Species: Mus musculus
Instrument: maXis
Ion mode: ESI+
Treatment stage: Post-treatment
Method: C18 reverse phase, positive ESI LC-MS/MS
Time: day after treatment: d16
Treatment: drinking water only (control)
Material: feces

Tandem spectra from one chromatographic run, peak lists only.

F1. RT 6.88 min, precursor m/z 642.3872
554.3704|1.00,554.8726|0.48,555.3720|0.16,131.0712|0.08,343.2218|0.08,555.8722|0.07,642.3870|0.07,349.2351|0.06,554.4493|0.06,505.3308|0.05,357.2746|0.05,141.0139|0.04,362.6795|0.04,555.6894|0.04,252.1456|0.04,556.9139|0.04,112.0810|0.04,369.1976|0.04,321.1993|0.04,357.2348|0.04,555.9256|0.04,236.0284|0.04.

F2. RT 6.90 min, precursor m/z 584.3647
584.3632|1.00,548.3495|0.48,548.8533|0.20,131.0709|0.13,214.0487|0.10,103.0766|0.07,549.3480|0.06,549.8574|0.04,569.2579|0.04,259.1434|0.04,383.2949|0.04,524.6663|0.04,97.9529|0.03,124.0846|0.03,173.1242|0.03,327.1877|0.03,352.3842|0.03,581.4124|0.03,104.9928|0.03,207.1153|0.03,520.3434|0.03,550.3517|0.03.

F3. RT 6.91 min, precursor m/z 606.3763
606.3748|1.00,570.3639|0.42,570.8633|0.31,571.3694|0.13,335.1235|0.08,131.0730|0.07,427.2292|0.06,337.1988|0.05,481.2693|0.05,355.3535|0.05,289.1324|0.05,485.2866|0.05,466.7959|0.05,137.1341|0.04,109.1041|0.04,382.0002|0.04,570.2402|0.04,574.2495|0.04,137.0922|0.04,571.8728|0.04,147.1246|0.04,503.3311|0.04.

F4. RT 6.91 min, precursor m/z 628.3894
628.3882|1.00,592.3756|0.30,592.8757|0.27,131.0717|0.13,349.2450|0.12,351.1858|0.12,317.2098|0.12,297.2456|0.11,133.0858|0.11,313.1945|0.11,259.1352|0.11,593.3873|0.11,620.8235|0.10,351.2421|0.10,279.2310|0.10,103.0766|0.09,372.8779|0.09,293.1452|0.09,378.3025|0.09,591.2854|0.09,414.9788|0.09,547.5370|0.09.

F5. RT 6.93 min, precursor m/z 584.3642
584.3624|1.00,548.3528|0.51,548.8521|0.29,549.3553|0.12,95.0860|0.10,214.0434|0.08,131.0709|0.07,175.0337|0.07,277.2172|0.06,302.1398|0.06,528.6656|0.06,249.1591|0.06,301.1433|0.06,151.0740|0.05,426.2766|0.05,541.2800|0.05,255.1653|0.05,298.1599|0.05,230.1136|0.05,155.1053|0.05,229.7971|0.05,109.0959|0.05.

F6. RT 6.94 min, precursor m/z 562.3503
562.3488|1.00,526.3406|0.47,526.8442|0.20,527.3442|0.15,146.0612|0.12,429.2982|0.08,174.0541|0.07,491.2809|0.06,347.1903|0.05,428.2819|0.05,137.0620|0.05,129.1118|0.05,174.0934|0.04,473.3000|0.04,361.6849|0.04,482.7796|0.04,259.1317|0.04,280.0844|0.04,382.3696|0.04,271.0818|0.04,309.6758|0.04,311.2380|0.04.

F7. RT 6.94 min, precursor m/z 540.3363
540.3372|1.00,504.3263|0.40,504.8263|0.30,505.3289|0.19,131.0693|0.15,301.1399|0.14,361.1812|0.09,195.1158|0.09,371.2848|0.09,504.9159|0.08,446.2770|0.08,171.1264|0.06,213.1699|0.06,462.2288|0.06,125.0779|0.05,244.1445|0.05,380.3315|0.05,115.0598|0.05,201.0975|0.05,441.8198|0.05,525.3726|0.05,264.1987|0.05.

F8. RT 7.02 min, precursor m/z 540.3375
540.3372|1.00,302.1489|0.08,504.3246|0.07,261.1144|0.05,301.1426|0.05,117.0901|0.05,511.3240|0.04,524.7846|0.04,498.3588|0.04,493.5182|0.04,300.1884|0.04,497.3657|0.04,159.1019|0.04,339.2242|0.04,499.4316|0.04,60.9245|0.03,233.1876|0.03,105.0803|0.03,422.2348|0.03,533.7578|0.03,497.4655|0.03,201.9438|0.03.

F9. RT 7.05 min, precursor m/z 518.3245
518.3234|1.00,301.1429|0.07,381.1698|0.07,440.2874|0.06,489.3133|0.06,491.3479|0.05,482.8167|0.05,447.2540|0.05,208.1207|0.05,489.8320|0.05,482.3105|0.05,429.2233|0.05,515.2941|0.04,431.2490|0.04,168.0663|0.04,433.2433|0.04,308.1278|0.04,314.1486|0.04,134.1060|0.04,147.0257|0.04,410.7415|0.04,155.0384|0.04.

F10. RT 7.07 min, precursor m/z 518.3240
518.3198|1.00,489.2899|0.13,482.3018|0.13,473.2886|0.11,206.1379|0.11,201.1366|0.10,331.2240|0.09,123.0804|0.09,461.2779|0.09,294.2319|0.09,215.1420|0.09,501.2948|0.09,182.0271|0.09,352.8807|0.09,382.8632|0.09,515.3683|0.08,247.0855|0.08,421.8264|0.08,141.0895|0.08,364.3209|0.08,467.3094|0.08,263.9479|0.08.

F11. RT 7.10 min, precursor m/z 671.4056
583.3898|1.00,583.8930|0.57,584.3963|0.24,585.4060|0.11,301.1378|0.10,668.4063|0.08,121.1034|0.07,505.3387|0.06,627.3068|0.05,447.2889|0.05,671.4108|0.05,113.0238|0.05,103.0737|0.05,339.7149|0.05,279.0703|0.05,297.2379|0.05,669.4591|0.05,159.1154|0.05,539.1447|0.04,232.0444|0.04,195.1094|0.04,310.6909|0.04.

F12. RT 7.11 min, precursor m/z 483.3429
483.3433|1.00,187.1480|0.07,431.2314|0.07,481.3117|0.06,439.2200|0.06,449.2482|0.06,427.7636|0.05,459.3227|0.05,380.2616|0.05,290.3304|0.05,241.0795|0.05,256.1518|0.05,113.0196|0.05,125.0600|0.05,415.2746|0.05,310.3093|0.05,308.1628|0.04,347.7128|0.04,159.1120|0.04,173.1347|0.04,301.8821|0.04,333.1880|0.04.

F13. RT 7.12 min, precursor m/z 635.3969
635.3997|1.00,599.3885|0.52,599.8859|0.34,600.3883|0.12,131.0680|0.07,600.8867|0.07,353.2037|0.07,319.1565|0.06,541.3492|0.06,300.6709|0.05,226.9482|0.05,233.1816|0.05,575.7175|0.05,149.1021|0.05,632.7085|0.05,117.0901|0.05,259.0329|0.05,263.1638|0.05,572.5118|0.05,496.8229|0.05,570.3979|0.05,601.1345|0.05.

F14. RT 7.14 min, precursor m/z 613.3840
613.3833|1.00,577.3730|0.61,577.8741|0.19,578.3763|0.18,302.1467|0.09,301.1366|0.09,131.0728|0.06,335.1242|0.06,191.1040|0.06,340.2911|0.06,611.3721|0.05,313.1489|0.05,309.2387|0.05,225.0931|0.05,337.0988|0.05,311.6626|0.05,331.2216|0.04,275.9510|0.04,333.2365|0.04,421.0106|0.04,313.2168|0.04,233.1847|0.04.

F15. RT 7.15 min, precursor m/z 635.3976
635.3943|1.00,599.8889|0.45,599.3832|0.40,600.3943|0.12,331.2256|0.09,600.8915|0.08,349.2344|0.08,259.1367|0.06,291.0660|0.06,116.1327|0.06,327.1414|0.06,349.1653|0.06,162.9905|0.06,189.1592|0.06,345.1894|0.06,131.0681|0.05,182.0756|0.05,165.0927|0.05,201.1622|0.05,570.8531|0.05,397.0386|0.05,230.1144|0.05.

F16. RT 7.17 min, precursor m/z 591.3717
591.3691|1.00,555.3605|0.33,555.8606|0.26,313.2118|0.10,562.3658|0.09,226.8951|0.08,556.3604|0.08,79.0679|0.06,339.2266|0.06,449.2679|0.06,123.1180|0.05,127.1137|0.05,583.8739|0.05,589.4119|0.05,171.1108|0.05,186.0997|0.05,497.3149|0.05,251.1336|0.05,370.3181|0.05,462.7888|0.04,455.3391|0.04,270.2412|0.04.

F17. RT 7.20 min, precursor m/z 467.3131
467.3123|1.00,317.2444|0.12,339.2242|0.05,429.2957|0.05,362.2339|0.04,318.2469|0.04,83.0536|0.03,347.2272|0.03,464.3057|0.03,403.1899|0.03,409.1717|0.03,465.2810|0.03,193.0131|0.03,396.7531|0.03,165.0211|0.03,353.8224|0.03,465.3179|0.03,149.0954|0.03,173.0588|0.03,219.0526|0.03,130.0758|0.03,369.3583|0.03.

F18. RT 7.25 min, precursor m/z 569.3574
569.3572|1.00,533.8467|0.06,540.3608|0.06,291.2253|0.05,301.1347|0.05,197.1307|0.04,419.2186|0.04,331.2241|0.03,108.0898|0.03,260.9143|0.03,541.3566|0.03,117.0909|0.03,87.0815|0.02,181.1191|0.02,209.1027|0.02,158.9665|0.02,361.1794|0.02,488.8348|0.02,133.0833|0.02,157.1595|0.02,356.2347|0.02,560.3416|0.02.

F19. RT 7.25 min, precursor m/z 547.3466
547.3438|1.00,511.3485|0.06,345.2352|0.05,95.0878|0.05,511.8302|0.03,165.0849|0.03,343.2144|0.03,375.1972|0.03,518.3468|0.03,511.4136|0.03,167.0884|0.03,434.2412|0.03,120.0862|0.03,505.3304|0.03,303.1129|0.03,115.0746|0.03,217.1677|0.03,379.2658|0.03,347.1939|0.03,123.0143|0.02,129.0688|0.02,318.1002|0.02.

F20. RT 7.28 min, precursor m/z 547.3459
547.3441|1.00,317.1597|0.05,518.8428|0.04,301.1488|0.04,518.3406|0.04,259.1183|0.03,375.1978|0.03,346.2466|0.03,343.2209|0.03,216.0999|0.03,511.8368|0.03,108.0891|0.03,152.1069|0.03,345.2468|0.03,159.0795|0.03,391.2371|0.03,359.7859|0.03,125.0001|0.03,238.0826|0.03,103.0444|0.02,95.0919|0.02,519.3492|0.02.

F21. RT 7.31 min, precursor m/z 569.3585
569.3571|1.00,343.2125|0.10,291.2311|0.09,540.3571|0.07,395.2186|0.06,487.2586|0.06,407.2040|0.06,173.1426|0.06,185.0437|0.06,361.1859|0.06,409.6829|0.06,540.8640|0.06,158.9601|0.06,399.1766|0.05,267.1309|0.05,398.8192|0.05,175.1680|0.05,249.0995|0.05,301.2091|0.05,417.3150|0.05,449.9890|0.05,471.3645|0.05.

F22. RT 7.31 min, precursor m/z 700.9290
612.4125|1.00,612.9161|0.77,613.4188|0.47,700.9362|0.17,613.9155|0.13,131.0663|0.12,375.2659|0.11,614.4225|0.11,380.2579|0.09,513.0338|0.09,698.4276|0.09,610.5901|0.09,132.0742|0.09,503.9204|0.09,428.2697|0.08,260.1156|0.08,108.0871|0.08,332.1621|0.08,327.1761|0.08,350.1006|0.08,554.4409|0.08,599.2256|0.08.

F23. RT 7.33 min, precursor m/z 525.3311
525.3312|1.00,481.3594|0.27,497.3219|0.16,331.1714|0.11,445.2402|0.11,487.3168|0.11,331.2169|0.11,141.1368|0.11,115.0405|0.10,355.3274|0.10,522.2758|0.09,351.2508|0.09,480.8246|0.09,224.0236|0.09,271.1439|0.09,274.1968|0.09,369.8438|0.09,482.3636|0.09,229.8211|0.08,332.8905|0.08,489.8139|0.08,284.1848|0.08.

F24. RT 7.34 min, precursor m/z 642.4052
642.4044|1.00,606.8964|0.46,606.3898|0.29,607.3962|0.16,607.9062|0.09,640.4153|0.06,346.2707|0.06,329.1552|0.06,343.2157|0.06,202.0908|0.05,131.0480|0.05,639.5090|0.05,235.1102|0.05,303.2341|0.05,639.4012|0.05,450.3219|0.05,606.9704|0.05,327.1807|0.05,498.8189|0.04,569.2296|0.04,275.1424|0.04,331.2567|0.04.

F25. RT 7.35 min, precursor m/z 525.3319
525.3320|1.00,483.3788|0.10,482.3658|0.10,496.3337|0.09,496.8256|0.08,459.2486|0.07,184.0707|0.06,406.8508|0.06,89.0607|0.06,416.8478|0.06,357.2787|0.06,455.3321|0.05,171.1758|0.05,186.1296|0.05,315.0266|0.05,481.3625|0.05,489.3318|0.05,184.0228|0.05,329.1795|0.05,378.6738|0.05,504.8130|0.05,266.1294|0.05.

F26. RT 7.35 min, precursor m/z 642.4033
642.4023|1.00,606.3937|0.57,606.8950|0.37,607.3985|0.13,639.3998|0.09,373.2292|0.08,89.0646|0.08,165.0901|0.08,346.2697|0.07,315.2031|0.07,345.2309|0.07,640.8704|0.07,115.0789|0.07,343.2179|0.07,319.2217|0.06,155.1399|0.06,321.2381|0.06,336.8923|0.06,163.1190|0.06,259.1443|0.06,219.1409|0.05,607.8967|0.05.

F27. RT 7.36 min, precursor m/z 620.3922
620.3907|1.00,540.0049|0.61,477.9899|0.31,584.3798|0.31,297.2420|0.22,584.8815|0.21,455.9889|0.19,321.2389|0.19,558.0187|0.18,585.3809|0.16,393.9709|0.15,475.9904|0.14,415.9708|0.11,289.9421|0.11,352.9399|0.10,413.9712|0.10,331.9529|0.10,333.9482|0.09,131.0690|0.09,457.9841|0.09,204.9755|0.09,585.8702|0.09.

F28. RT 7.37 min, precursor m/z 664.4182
664.4163|1.00,628.9075|0.20,628.4071|0.17,383.2073|0.14,629.4125|0.09,423.9688|0.08,343.2257|0.08,365.2024|0.08,172.1186|0.06,366.1951|0.06,605.9107|0.06,483.3082|0.06,337.1976|0.06,357.2300|0.06,509.3299|0.06,350.2343|0.06,635.9189|0.06,119.9033|0.06,158.9691|0.06,492.3929|0.06,334.2484|0.05,361.2148|0.05.

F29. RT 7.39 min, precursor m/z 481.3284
481.3276|1.00,343.2174|0.17,165.0919|0.12,353.2133|0.11,345.2286|0.09,99.0895|0.09,463.3207|0.08,208.0978|0.08,137.0643|0.08,107.0869|0.07,201.0691|0.07,313.1945|0.07,245.1119|0.07,415.2746|0.07,264.1408|0.06,355.2037|0.06,383.2117|0.06,94.0748|0.06,153.0545|0.06,278.9044|0.06,169.0445|0.06,210.1274|0.06.

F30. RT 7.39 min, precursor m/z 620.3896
620.3922|1.00,540.0065|0.58,584.3813|0.26,393.9692|0.25,558.0197|0.21,477.9896|0.20,455.9816|0.17,475.9950|0.15,331.9536|0.14,413.9772|0.13,584.8805|0.13,353.1942|0.12,289.9449|0.12,585.3869|0.10,415.9695|0.10,478.9977|0.09,125.9916|0.09,297.2393|0.09,186.9669|0.08,291.9432|0.08,290.9259|0.08,230.0422|0.08.

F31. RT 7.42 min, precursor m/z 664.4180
664.4160|1.00,662.3968|0.69,635.4318|0.10,336.1800|0.05,549.3201|0.05,628.4044|0.05,628.9055|0.04,465.2765|0.04,301.1404|0.03,327.1913|0.03,180.0818|0.03,382.6959|0.03,635.9245|0.03,81.0672|0.03,396.1078|0.03,630.5847|0.03,276.0927|0.03,633.4934|0.03,99.0795|0.03,389.2455|0.03,553.2546|0.03,606.0425|0.03.

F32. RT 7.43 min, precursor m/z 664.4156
664.4178|1.00,662.3976|0.39,635.4221|0.08,628.3836|0.04,662.8776|0.04,336.1749|0.04,635.9038|0.03,180.0904|0.03,288.7336|0.03,661.4619|0.03,195.0040|0.03,569.5328|0.03,173.1241|0.03,662.1497|0.03,95.0839|0.03,275.1983|0.03,221.1435|0.03,480.8112|0.03,549.3205|0.03,307.1584|0.03,636.4414|0.03,643.4039|0.03.

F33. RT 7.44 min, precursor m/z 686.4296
686.4309|1.00,657.4269|0.22,657.9308|0.12,653.3930|0.10,683.4382|0.09,658.9522|0.08,650.4075|0.08,679.6213|0.06,651.4024|0.06,163.1595|0.06,429.8340|0.06,124.0438|0.06,384.1751|0.06,143.1109|0.06,144.0781|0.06,665.3770|0.05,245.1522|0.05,99.0855|0.05,179.1100|0.05,658.4161|0.05,330.1105|0.05,650.8916|0.05.

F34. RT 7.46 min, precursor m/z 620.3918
620.3911|1.00,540.0048|0.27,477.9879|0.12,558.0163|0.10,455.9874|0.08,475.9936|0.07,591.3912|0.07,415.9719|0.06,351.9535|0.05,413.9794|0.05,393.9658|0.05,331.9522|0.04,245.9378|0.04,559.0134|0.04,541.0060|0.04,592.3909|0.04,290.9294|0.04,291.9352|0.04,371.9597|0.03,584.3686|0.03,125.9925|0.03,269.9417|0.03.

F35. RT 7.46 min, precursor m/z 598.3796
598.3785|1.00,569.3763|0.07,569.8751|0.06,361.1835|0.04,419.2263|0.04,301.1393|0.04,117.0896|0.03,535.2855|0.03,562.3600|0.03,103.0370|0.03,175.1339|0.03,131.0367|0.02,302.1446|0.02,334.7575|0.02,187.0556|0.02,310.2042|0.02,147.1174|0.02,543.0249|0.02,562.7455|0.02,570.3529|0.02,101.0982|0.02,108.0851|0.02.

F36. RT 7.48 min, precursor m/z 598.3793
598.3781|1.00,569.3718|0.06,569.8741|0.05,333.2424|0.04,291.2198|0.03,570.3794|0.03,595.3799|0.03,522.4193|0.02,301.1409|0.02,103.0387|0.02,169.1246|0.02,443.2080|0.02,362.1812|0.02,361.1823|0.02,173.1190|0.02,322.2408|0.02,260.8790|0.02,187.0773|0.02,394.2810|0.02,357.2448|0.02,197.1168|0.02,538.0700|0.02.

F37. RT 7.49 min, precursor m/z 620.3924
620.3914|1.00,540.0040|0.39,558.0137|0.18,477.9915|0.17,455.9900|0.17,393.9698|0.13,475.9906|0.12,415.9732|0.10,541.0148|0.09,331.9543|0.08,311.2556|0.07,591.8937|0.07,478.9898|0.06,411.9841|0.06,602.0228|0.06,413.9751|0.06,333.9460|0.05,291.9341|0.05,290.9350|0.05,349.9536|0.05,591.3853|0.05,311.9456|0.05.

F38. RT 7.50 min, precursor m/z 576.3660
576.3654|1.00,547.8662|0.05,547.3690|0.04,117.0923|0.04,317.1629|0.04,301.1407|0.03,375.2041|0.03,472.7895|0.03,217.2044|0.03,253.2094|0.02,329.1686|0.02,103.0415|0.02,334.2411|0.02,433.2378|0.02,548.3682|0.02,131.9941|0.02,157.1257|0.02,235.2041|0.02,262.0362|0.02,245.1523|0.02,463.3918|0.02,175.1339|0.02.

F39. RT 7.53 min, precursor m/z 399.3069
399.3084|1.00,91.0587|0.11,95.0873|0.10,96.0771|0.10,271.9596|0.10,150.0129|0.08,167.1835|0.08,311.2940|0.08,313.1690|0.08,298.1769|0.08,381.3167|0.08,252.0827|0.08,159.1170|0.08,205.1288|0.08,305.1015|0.08,307.1376|0.08,290.2084|0.08,177.0409|0.08,292.9036|0.08,355.2151|0.08,180.0934|0.07,204.0398|0.07.

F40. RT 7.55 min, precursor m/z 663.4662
663.4614|1.00,131.0694|0.13,627.3943|0.08,628.9069|0.08,661.3815|0.07,300.8778|0.06,291.1474|0.05,628.4001|0.05,435.2505|0.05,301.9028|0.05,551.3349|0.05,631.9038|0.05,307.2248|0.05,442.8190|0.05,175.1343|0.05,87.0408|0.05,313.2173|0.05,593.4000|0.05,636.4254|0.05,261.1875|0.05,344.6761|0.05,136.0770|0.04.

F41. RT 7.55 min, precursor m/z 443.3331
443.3343|1.00,133.0997|0.13,165.0876|0.10,209.1085|0.09,259.1718|0.09,351.1875|0.09,224.0355|0.08,186.1405|0.08,361.8853|0.08,219.0645|0.07,272.8817|0.07,147.1214|0.07,84.0767|0.07,105.0682|0.07,217.0799|0.07,161.1349|0.07,260.0161|0.07,182.0809|0.07,389.1878|0.07,115.0022|0.07,149.1282|0.07,227.0449|0.07.

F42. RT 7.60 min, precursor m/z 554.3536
554.3546|1.00,525.3493|0.18,525.8529|0.12,273.1282|0.09,153.0855|0.08,390.2561|0.08,317.2502|0.08,232.1265|0.08,533.3496|0.08,141.0779|0.08,422.0065|0.08,334.4086|0.07,347.0090|0.07,498.6550|0.07,312.8922|0.07,132.9851|0.07,331.1766|0.07,320.6870|0.07,262.9125|0.07,481.0124|0.07,131.0686|0.07,499.3214|0.07.

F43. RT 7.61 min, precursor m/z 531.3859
531.3854|1.00,496.8287|0.08,496.3462|0.07,205.1204|0.06,528.6633|0.05,528.9833|0.04,414.0361|0.04,507.2103|0.04,393.1504|0.04,146.1161|0.04,110.0657|0.03,177.0146|0.03,179.0810|0.03,360.3517|0.03,497.3369|0.03,458.8118|0.03,352.1868|0.03,489.1606|0.03,397.3001|0.03,223.1438|0.03,393.9668|0.03,464.7927|0.03.

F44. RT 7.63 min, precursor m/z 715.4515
715.4559|1.00,306.2792|0.12,712.4312|0.08,713.4232|0.07,157.1198|0.06,79.0662|0.06,712.2348|0.06,87.0426|0.05,313.1967|0.05,687.4549|0.05,186.1216|0.04,261.9207|0.04,524.3436|0.04,302.1864|0.04,205.1404|0.04,540.7763|0.04,155.0955|0.04,554.1443|0.04,712.9778|0.04,581.3124|0.04,686.4471|0.04,708.0708|0.04.

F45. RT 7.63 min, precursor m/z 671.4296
671.4267|1.00,636.4072|0.05,175.1297|0.05,97.0657|0.04,357.2395|0.03,635.9214|0.03,642.4195|0.03,427.3406|0.03,333.1573|0.03,524.4620|0.03,609.1600|0.03,108.0892|0.03,131.1119|0.03,635.4083|0.03,669.4024|0.02,87.0435|0.02,328.2967|0.02,408.1193|0.02,214.1406|0.02,313.2033|0.02,620.9035|0.02,455.7808|0.02.

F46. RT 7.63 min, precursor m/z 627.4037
627.3995|1.00,591.3918|0.16,624.3810|0.07,624.0317|0.07,348.2842|0.07,301.1455|0.06,117.0916|0.06,314.2688|0.06,95.0889|0.05,592.8994|0.05,598.8997|0.05,538.0199|0.05,625.0364|0.05,131.0694|0.05,404.6807|0.05,79.0556|0.05,106.0671|0.04,487.3175|0.04,624.4992|0.04,511.6031|0.04,315.2215|0.04,588.1819|0.04.

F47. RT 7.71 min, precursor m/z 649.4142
649.4133|1.00,620.4139|0.10,335.2549|0.08,620.9138|0.06,621.4134|0.05,336.2646|0.05,108.0850|0.05,613.9006|0.04,405.2122|0.04,647.4490|0.03,323.1970|0.03,313.1970|0.03,447.2887|0.03,347.1679|0.02,622.4002|0.02,264.9569|0.02,337.1881|0.02,103.0413|0.02,331.2118|0.02,176.1349|0.02,233.1759|0.02,260.1252|0.02.

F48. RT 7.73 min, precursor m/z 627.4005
627.4006|1.00,598.8968|0.04,477.2640|0.04,335.1887|0.04,317.1781|0.03,205.1090|0.03,598.3942|0.03,624.3772|0.03,331.2192|0.03,478.2665|0.03,624.0334|0.02,100.0238|0.02,303.1364|0.02,591.8875|0.02,599.4129|0.02,348.2868|0.02,591.3928|0.02,419.2249|0.02,259.2090|0.02,625.3951|0.02,451.9181|0.02,255.0521|0.02.

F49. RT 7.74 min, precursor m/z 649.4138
649.4131|1.00,471.3781|0.15,335.2554|0.14,606.3661|0.09,501.3086|0.09,624.3655|0.09,331.2163|0.08,363.8925|0.07,620.4108|0.07,620.9050|0.07,596.0665|0.07,613.4030|0.06,315.2244|0.06,288.9636|0.06,584.3980|0.06,335.1323|0.06,310.2183|0.05,614.3865|0.05,353.2037|0.05,345.2632|0.05,369.2363|0.05,279.2400|0.05.

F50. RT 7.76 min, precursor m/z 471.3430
471.3436|1.00,321.2738|0.11,151.0775|0.07,428.6934|0.07,145.1019|0.07,469.2820|0.06,376.0401|0.06,165.1284|0.06,109.1013|0.06,165.0926|0.06,239.1172|0.06,301.1381|0.06,303.2445|0.06,185.1356|0.05,337.1113|0.05,335.1809|0.05,344.1779|0.05,119.0819|0.05,154.9617|0.05,309.2316|0.05,221.1526|0.05,268.1732|0.05.

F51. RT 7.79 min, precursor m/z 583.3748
583.3728|1.00,554.8670|0.12,554.3706|0.11,445.1019|0.05,580.3450|0.05,389.2129|0.04,528.0129|0.04,319.0762|0.04,115.0813|0.04,512.6735|0.04,403.1742|0.03,447.2537|0.03,121.1035|0.03,301.1351|0.03,103.0222|0.03,146.0612|0.03,541.3123|0.03,501.3085|0.03,228.0615|0.03,555.3958|0.03,563.3278|0.03,367.7289|0.03.

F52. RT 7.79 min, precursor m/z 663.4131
663.4096|1.00,627.9008|0.63,627.4005|0.48,661.4542|0.17,131.0694|0.15,361.1898|0.12,628.3999|0.10,163.1165|0.10,403.2939|0.10,179.1022|0.09,514.2321|0.09,391.0206|0.09,351.2471|0.08,603.3934|0.08,599.3936|0.08,267.1845|0.08,353.1909|0.08,201.0888|0.08,397.2290|0.08,630.7799|0.08,152.1142|0.08,420.8165|0.08.

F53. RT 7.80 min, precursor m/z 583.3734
583.3736|1.00,554.3738|0.13,580.3422|0.06,554.8728|0.04,447.3065|0.04,447.2686|0.04,575.9226|0.04,305.2487|0.03,545.4294|0.03,307.2228|0.03,389.2344|0.03,467.3030|0.03,545.3641|0.03,319.1839|0.03,296.1824|0.03,273.2529|0.03,326.6596|0.03,517.3069|0.03,79.0555|0.03,139.0732|0.03,252.1427|0.03,331.1783|0.03.

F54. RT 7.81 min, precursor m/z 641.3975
641.3981|1.00,605.3847|0.38,605.8859|0.25,331.2256|0.22,606.3820|0.14,501.2951|0.09,332.2212|0.07,277.2128|0.07,608.3535|0.07,639.3944|0.07,626.5629|0.07,181.0977|0.07,391.2211|0.07,481.2912|0.07,638.3804|0.07,612.8969|0.07,505.3313|0.06,188.0984|0.06,591.3677|0.06,217.0741|0.06,502.1367|0.06,554.3638|0.06.

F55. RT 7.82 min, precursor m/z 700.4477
700.4456|1.00,664.4420|0.09,671.4356|0.06,87.0462|0.05,671.9481|0.04,242.1146|0.04,664.9728|0.04,133.0652|0.04,259.1641|0.04,327.2311|0.04,664.9287|0.04,134.9800|0.03,304.2354|0.03,323.1944|0.03,682.5427|0.03,119.0884|0.03,233.1786|0.03,393.8206|0.03,115.0725|0.03,507.7922|0.03,103.0807|0.03,273.1786|0.03.

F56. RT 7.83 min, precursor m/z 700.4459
700.4474|1.00,671.4420|0.09,117.0910|0.07,664.9423|0.07,697.4300|0.05,175.1325|0.05,664.4454|0.04,693.6132|0.04,226.9489|0.04,108.0876|0.04,672.4438|0.04,245.1368|0.04,157.1271|0.04,378.3334|0.03,672.0298|0.03,558.0957|0.03,87.0472|0.03,665.4751|0.03,695.8140|0.03,669.9133|0.03,157.0972|0.03,165.1054|0.03.

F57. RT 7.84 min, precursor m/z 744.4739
744.4729|1.00,715.4741|0.05,117.0905|0.04,715.9678|0.04,653.3951|0.04,103.0383|0.04,87.0419|0.03,151.0666|0.03,99.0792|0.03,216.1640|0.03,431.3935|0.03,742.4493|0.03,175.1257|0.03,233.1846|0.03,348.7849|0.03,462.3825|0.03,126.0490|0.03,426.8348|0.03,711.4331|0.03,711.9316|0.03,722.2913|0.03,261.1585|0.03.

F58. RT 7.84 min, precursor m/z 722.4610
722.4601|1.00,693.9638|0.06,693.4586|0.04,273.1575|0.04,115.0768|0.04,694.4625|0.03,157.1271|0.03,99.0816|0.03,662.4347|0.03,389.2427|0.03,373.2350|0.03,431.2903|0.03,319.1446|0.03,87.0471|0.03,447.2875|0.02,331.2029|0.02,350.1897|0.02,478.2952|0.02,441.9784|0.02,389.1908|0.02,117.0917|0.02,193.1154|0.02.

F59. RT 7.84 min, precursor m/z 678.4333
678.4328|1.00,642.4208|0.12,117.0916|0.10,649.4233|0.08,108.0860|0.07,642.9237|0.06,109.0917|0.05,650.4357|0.05,676.4138|0.05,649.9332|0.04,115.0797|0.04,676.4940|0.04,131.0734|0.04,208.1274|0.04,523.2875|0.04,672.0401|0.04,295.2559|0.04,535.3068|0.04,376.7072|0.03,520.8075|0.03,348.3061|0.03,642.6097|0.03.

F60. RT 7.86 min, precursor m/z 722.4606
722.4603|1.00,319.1334|0.04,693.9671|0.04,693.4551|0.03,694.9605|0.03,671.4628|0.03,686.4466|0.03,694.4642|0.02,327.2291|0.02,687.4183|0.02,719.5048|0.02,103.0746|0.02,87.0467|0.02,175.1273|0.02,407.2076|0.02,233.1602|0.02,335.3759|0.02,221.1377|0.02,565.3137|0.02,389.2512|0.02,689.4285|0.02,157.1321|0.02.

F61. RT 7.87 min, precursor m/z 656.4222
656.4207|1.00,627.4291|0.09,378.3250|0.07,175.1352|0.05,621.8987|0.04,620.4082|0.04,361.1814|0.04,327.2251|0.03,233.1758|0.03,157.1228|0.03,97.0754|0.03,117.0949|0.03,187.1262|0.03,322.3228|0.03,562.8443|0.03,108.0870|0.03,419.2173|0.03,103.0394|0.03,520.3079|0.03,87.0777|0.03,596.3747|0.03,620.2886|0.03.

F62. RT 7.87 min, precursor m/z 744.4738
744.4766|1.00,86.0955|0.10,242.0495|0.07,321.1282|0.07,393.2761|0.07,221.1416|0.07,574.3062|0.07,438.1957|0.06,115.0831|0.06,201.0915|0.06,723.4562|0.06,471.3641|0.06,351.2436|0.06,390.1992|0.06,716.0026|0.06,227.1826|0.06,715.3781|0.06,244.1417|0.06,301.2536|0.06,301.9752|0.06,117.0965|0.06,313.2507|0.06.

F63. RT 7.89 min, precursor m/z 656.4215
656.4209|1.00,620.9084|0.04,627.9194|0.03,627.4244|0.03,596.3917|0.03,108.0818|0.03,117.0903|0.02,477.2600|0.02,303.1460|0.02,361.1832|0.02,419.2276|0.02,596.7345|0.02,517.3059|0.02,100.0872|0.02,654.4240|0.02,597.0637|0.01,648.8003|0.01,373.2461|0.01,654.1752|0.01,61.9121|0.01,157.1204|0.01,380.2495|0.01.
